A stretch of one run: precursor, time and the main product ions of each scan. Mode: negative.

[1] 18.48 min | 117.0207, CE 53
71.050 29
73.029 34
80.009 24
99.927 100

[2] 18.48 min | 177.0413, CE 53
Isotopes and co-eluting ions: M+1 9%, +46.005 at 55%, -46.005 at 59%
57.630 67
71.648 77
85.868 81
92.258 88
95.556 85
106.772 100
119.795 90

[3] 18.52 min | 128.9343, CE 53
50.966 38
51.623 42
53.705 48
53.971 38
72.457 50
84.944 100

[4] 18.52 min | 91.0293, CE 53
50.851 24
54.924 22
85.934 26
89.281 29
91.030 100

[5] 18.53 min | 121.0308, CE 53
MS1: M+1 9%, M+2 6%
50.194 13
53.663 12
67.190 16
67.470 13
72.595 17
84.756 15
101.534 16
121.031 100

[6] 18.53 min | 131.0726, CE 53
51.218 58
62.398 60
63.776 57
72.045 65
92.737 78
101.424 61
110.605 62
131.073 100

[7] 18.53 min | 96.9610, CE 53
78.960 49
79.958 23
87.063 7
96.961 100

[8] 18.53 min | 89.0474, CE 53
71.014 100
87.009 65

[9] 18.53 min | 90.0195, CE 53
59.245 100
60.289 89
63.017 87

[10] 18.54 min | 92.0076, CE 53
56.337 86
60.091 80
72.223 92
80.204 100

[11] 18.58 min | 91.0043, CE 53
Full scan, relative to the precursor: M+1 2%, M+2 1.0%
51.573 78
59.657 77
65.568 80
77.915 100

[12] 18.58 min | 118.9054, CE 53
52.219 50
57.462 61
69.846 57
70.919 62
107.171 70
107.910 100

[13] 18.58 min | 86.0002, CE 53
50.375 37
70.308 50
86.000 100

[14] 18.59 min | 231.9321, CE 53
51.034 56
58.734 58
69.886 54
91.159 57
91.973 100
124.636 68
135.738 73
174.238 72

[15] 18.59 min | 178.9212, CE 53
51.489 44
53.395 35
53.619 38
55.404 39
55.858 38
57.975 77
68.120 43
71.434 45
75.511 42
79.786 60
84.154 43
122.896 100

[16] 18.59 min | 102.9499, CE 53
57.034 36
59.014 100
73.030 65

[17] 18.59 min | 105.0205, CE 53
59.014 92
59.966 77
68.984 79
84.900 100

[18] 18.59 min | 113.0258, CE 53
50.459 3
68.996 100
79.327 3
94.157 3

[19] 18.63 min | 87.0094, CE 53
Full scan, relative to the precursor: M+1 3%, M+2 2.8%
50.791 16
55.714 15
70.641 15
83.420 16
87.010 100

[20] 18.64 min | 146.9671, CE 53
58.959 3
61.988 100
87.926 4
89.025 5
102.950 7

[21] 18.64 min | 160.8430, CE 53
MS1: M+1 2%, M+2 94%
65.840 11
73.030 26
101.796 12
154.618 13
154.971 13
160.843 100

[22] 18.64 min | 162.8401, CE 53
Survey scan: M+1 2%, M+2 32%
60.016 13
115.980 14
160.999 17
162.840 100

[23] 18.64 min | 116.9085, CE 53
57.360 24
58.502 28
59.772 28
93.783 31
99.927 100
104.704 40

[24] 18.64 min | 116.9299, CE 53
71.050 39
73.030 57
88.063 27
99.927 100
116.930 81

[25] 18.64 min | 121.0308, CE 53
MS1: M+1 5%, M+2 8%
61.988 98
67.091 47
91.685 46
94.031 100
101.399 42
104.726 46

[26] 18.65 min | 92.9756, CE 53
50.942 74
51.552 83
52.713 83
56.837 79
61.019 85
68.522 80
70.232 80
70.984 100
77.403 99

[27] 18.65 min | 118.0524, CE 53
51.466 62
52.100 62
59.175 70
60.763 62
64.233 62
74.025 100
85.160 75
100.544 82

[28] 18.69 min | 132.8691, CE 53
59.080 5
62.966 6
78.906 6
82.920 5
132.869 100

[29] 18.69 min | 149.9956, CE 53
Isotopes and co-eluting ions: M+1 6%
61.672 79
62.531 99
65.196 86
81.766 100

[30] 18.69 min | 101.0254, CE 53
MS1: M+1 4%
56.598 64
57.423 63
59.140 56
61.970 61
73.030 100
79.525 65
80.783 74
84.649 75
86.558 70
89.787 79

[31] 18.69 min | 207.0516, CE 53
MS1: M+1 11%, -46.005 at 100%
56.962 68
60.546 100
74.120 75
77.295 73
86.899 84
113.810 89
130.237 83
131.478 91
142.658 85

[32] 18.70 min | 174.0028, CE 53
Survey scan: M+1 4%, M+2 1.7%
61.988 100
64.764 6
66.230 7
71.531 7
82.941 7
126.614 7

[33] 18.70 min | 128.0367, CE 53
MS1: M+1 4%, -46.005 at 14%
87.874 79
99.047 100
102.953 89

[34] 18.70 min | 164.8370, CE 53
51.909 48
52.850 39
64.444 45
70.438 47
70.605 50
74.714 48
130.056 56
164.837 100

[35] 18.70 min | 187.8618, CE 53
50.359 75
52.720 84
54.177 78
60.605 89
61.988 93
73.454 100
75.524 94
128.846 95

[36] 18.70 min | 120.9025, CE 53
52.504 69
65.590 77
75.262 76
80.376 67
87.887 84
119.262 100

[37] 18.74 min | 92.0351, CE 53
51.762 3
53.728 4
55.538 4
65.989 5
85.304 3
92.035 100

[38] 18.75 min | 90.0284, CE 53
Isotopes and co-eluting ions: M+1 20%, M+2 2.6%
50.189 4
50.370 4
51.744 4
54.364 4
58.191 4
60.102 4
61.890 4
90.028 100

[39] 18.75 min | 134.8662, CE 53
53.999 6
61.810 6
63.657 5
89.025 7
108.151 6
134.867 100

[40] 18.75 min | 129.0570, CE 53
52.918 44
84.944 100
93.045 43
118.131 42

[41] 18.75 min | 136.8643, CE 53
50.012 11
73.062 14
93.035 100
111.061 16
136.864 70

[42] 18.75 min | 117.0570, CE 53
71.050 92
73.030 84
91.860 51
99.927 100

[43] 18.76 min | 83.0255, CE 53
56.939 44
62.894 37
68.919 42
75.034 47
83.026 100

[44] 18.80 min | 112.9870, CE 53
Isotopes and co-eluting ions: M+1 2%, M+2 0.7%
68.996 100
73.965 3
74.073 3
84.992 3
112.987 5

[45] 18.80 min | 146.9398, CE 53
61.988 100
87.926 7
89.025 5
102.950 9
136.883 4

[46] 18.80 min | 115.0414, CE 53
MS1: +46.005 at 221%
60.344 85
63.355 69
64.292 78
69.196 100
72.275 84
74.392 82
78.896 81
108.852 84

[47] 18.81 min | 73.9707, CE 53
53.416 80
66.751 100

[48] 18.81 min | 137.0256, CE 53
65.040 18
77.036 17
93.035 100
115.845 18

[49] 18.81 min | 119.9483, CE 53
57.229 14
60.753 16
61.988 100
66.341 13
79.821 15
100.417 15

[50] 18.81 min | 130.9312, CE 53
78.071 80
83.869 73
85.067 100
120.990 84

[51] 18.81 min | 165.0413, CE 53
51.043 66
52.279 75
80.567 77
114.930 99
161.445 100

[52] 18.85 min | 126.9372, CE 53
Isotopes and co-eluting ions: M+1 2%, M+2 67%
75.172 16
82.323 16
82.947 100
106.205 18

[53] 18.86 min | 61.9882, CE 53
61.988 100

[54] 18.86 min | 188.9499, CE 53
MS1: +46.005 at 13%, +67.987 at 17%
50.025 74
50.790 71
53.287 71
57.796 83
58.687 75
65.444 90
65.909 78
74.370 100
82.162 80
86.861 84
89.482 97
109.661 95

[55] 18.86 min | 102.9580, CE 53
57.035 30
59.014 100
73.030 38
77.061 20

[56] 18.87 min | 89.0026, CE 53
71.014 100
87.009 76

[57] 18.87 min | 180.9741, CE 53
66.082 77
70.032 85
76.946 99
113.097 93
117.033 100

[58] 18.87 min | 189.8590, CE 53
55.082 68
65.001 76
91.975 80
138.982 100
145.148 90

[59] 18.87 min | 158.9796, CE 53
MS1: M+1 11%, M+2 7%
62.621 54
64.305 64
64.918 57
65.500 56
68.542 67
71.174 60
91.959 66
111.396 60
113.394 64
130.985 100

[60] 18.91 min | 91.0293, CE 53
91.029 100

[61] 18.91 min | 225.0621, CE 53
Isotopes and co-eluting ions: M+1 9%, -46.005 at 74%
55.077 78
64.086 84
64.931 98
166.079 82
185.947 100

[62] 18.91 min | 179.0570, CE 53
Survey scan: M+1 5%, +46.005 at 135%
57.975 100
87.010 70
116.921 46
122.895 59

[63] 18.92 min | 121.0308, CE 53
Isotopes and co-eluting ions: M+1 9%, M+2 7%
65.059 11
66.029 10
76.908 12
80.908 16
83.978 11
121.030 100

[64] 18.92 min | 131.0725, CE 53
71.038 56
85.067 89
91.893 63
131.073 100

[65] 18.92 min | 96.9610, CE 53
55.571 7
57.699 9
58.202 8
63.187 8
64.720 7
74.181 9
78.959 54
79.958 22
87.210 9
91.275 8
96.961 100

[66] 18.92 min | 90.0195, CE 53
59.257 88
80.159 86
82.164 100

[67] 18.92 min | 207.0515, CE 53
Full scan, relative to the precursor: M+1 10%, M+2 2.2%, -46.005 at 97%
52.924 78
58.194 89
61.023 83
75.195 81
79.241 86
99.362 88
99.462 85
100.310 85
118.042 96
131.747 91
141.668 100

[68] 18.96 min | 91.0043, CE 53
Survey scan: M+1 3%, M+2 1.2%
63.192 88
81.755 100
82.195 92

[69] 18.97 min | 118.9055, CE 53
56.678 66
61.671 84
64.610 71
99.091 83
113.610 100

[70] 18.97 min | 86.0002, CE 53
54.427 31
55.240 34
63.575 42
64.076 38
65.740 33
86.000 100

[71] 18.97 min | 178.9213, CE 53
54.523 57
54.823 57
57.976 97
61.125 61
77.131 65
77.864 60
91.975 100
138.808 73
177.401 74

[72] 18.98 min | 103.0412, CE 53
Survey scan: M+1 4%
57.734 91
57.915 89
58.653 87
59.174 89
89.620 100

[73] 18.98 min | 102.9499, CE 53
57.034 49
59.014 100
73.030 63

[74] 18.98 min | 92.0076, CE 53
55.316 85
60.696 95
72.056 99
77.736 100
79.569 98

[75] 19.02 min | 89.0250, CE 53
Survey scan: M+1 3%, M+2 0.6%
71.014 3
87.009 2
89.025 100

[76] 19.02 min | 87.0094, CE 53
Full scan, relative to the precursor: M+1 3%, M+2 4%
62.318 16
87.009 100

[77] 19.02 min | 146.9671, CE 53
61.890 4
61.988 100
64.036 4
87.926 11
89.025 7

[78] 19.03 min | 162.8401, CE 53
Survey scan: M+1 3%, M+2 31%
57.922 15
65.085 15
89.869 16
162.840 100

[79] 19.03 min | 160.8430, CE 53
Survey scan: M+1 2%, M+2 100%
59.014 27
71.014 30
73.030 21
160.843 100

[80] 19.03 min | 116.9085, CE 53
60.925 31
73.030 30
99.927 100

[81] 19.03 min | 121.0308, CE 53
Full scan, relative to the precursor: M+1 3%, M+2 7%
61.979 30
61.988 100
64.882 35
94.031 71

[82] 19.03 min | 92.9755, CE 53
51.182 92
73.262 95
83.879 100

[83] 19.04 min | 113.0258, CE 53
56.044 3
68.996 100
85.030 4

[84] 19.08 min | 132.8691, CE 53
51.937 8
80.046 10
116.121 9
132.869 100

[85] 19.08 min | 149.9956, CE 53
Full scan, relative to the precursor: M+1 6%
51.477 67
52.729 73
54.144 73
61.210 86
65.692 74
88.780 77
131.180 100
134.252 85
149.996 92

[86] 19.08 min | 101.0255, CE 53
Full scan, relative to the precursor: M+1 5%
51.696 100
65.414 95
68.408 90
69.598 86

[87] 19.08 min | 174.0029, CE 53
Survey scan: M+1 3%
50.233 5
51.114 5
51.889 5
54.059 5
59.514 6
61.988 100
84.492 6
124.482 7

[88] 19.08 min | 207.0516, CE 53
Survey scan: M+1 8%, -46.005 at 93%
51.176 72
56.528 90
72.671 77
73.781 91
76.458 94
77.424 89
91.611 83
91.790 92
109.289 91
173.496 100

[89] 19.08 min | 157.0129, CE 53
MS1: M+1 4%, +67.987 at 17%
54.998 16
77.993 20
89.025 100
100.087 22

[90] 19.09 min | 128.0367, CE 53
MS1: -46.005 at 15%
52.904 71
57.820 68
61.700 84
83.103 76
99.047 100
101.275 70
112.484 78

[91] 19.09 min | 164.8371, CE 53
51.806 50
55.266 49
57.067 44
57.412 46
78.770 57
108.824 51
126.639 61
155.440 66
164.837 100

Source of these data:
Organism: Rattus norvegicus
Instrument: Thermo Q Exactive Orbitrap
Dose: 15 mg/kg/day
Material: serum
Time: 3 weeks treatment
Treatment: fluoxetine
Health: chronic social isolation (depression model)
Run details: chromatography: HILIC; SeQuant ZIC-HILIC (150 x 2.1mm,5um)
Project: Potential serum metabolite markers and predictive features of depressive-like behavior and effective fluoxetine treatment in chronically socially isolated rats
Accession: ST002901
